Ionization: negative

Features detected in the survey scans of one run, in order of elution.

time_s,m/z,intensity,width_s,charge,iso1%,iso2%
1135,457.765,4.1e0,4,-,-,-
1136,164.891,1.1e1,6,-,-,-
1136,117.927,4.1e0,5,-,-,-
1136,380.783,2.0e0,4,-,-,-
1136,475.791,4.1e0,4,-,-,-
1137,183.005,1.2e1,6,-,-,-
1137,336.849,1.2e1,3,-,-,-
1137,145.933,1.1e1,7,-,-,-
1137,684.600,2.0e0,4,-,-,-
1138,206.970,2.6e1,24,-,-,-
1138,173.868,2.1e1,15,-,-,-
1139,262.854,1.8e1,9,-,-,-
1139,178.974,1.3e1,6,-,-,-
1139,159.891,9.0e0,12,-,-,-
1139,144.886,3.0e0,4,-,-,-
1139,118.991,1.0e1,5,-,-,-
1139,210.935,5.1e0,6,-,-,-
1139,192.879,2.0e0,6,-,-,-
1140,352.843,1.4e1,4,-,-,-
1140,115.915,4.1e0,5,-,-,-
1140,340.834,3.0e0,6,-,-,-
1141,190.927,2.7e1,12,-,-,-
1141,102.948,3.9e1,7,-,-,-
1141,146.938,2.5e1,15,-,-,-
1141,183.010,1.9e1,4,-,-,-
1142,174.873,1.3e1,4,-,-,-
1142,150.915,7.1e0,3,-,-,-
1142,156.898,6.1e0,5,-,-,-
1143,190.923,3.2e1,14,-,-,-
1143,340.834,3.0e0,6,-,-,-
1144,218.870,1.0e1,7,-,-,-
1144,101.929,4.1e0,4,-,-,-
1144,215.871,2.0e0,4,-,-,-
1144,334.868,2.0e0,4,-,-,-
1144,134.986,1.4e1,13,-,-,-
1144,162.897,1.2e1,5,-,-,-
1144,582.694,4.1e0,3,-,-,-
1145,421.781,2.0e0,5,-,-,-
1146,206.972,2.5e1,7,-,-,-
1146,151.921,3.0e0,4,-,-,-
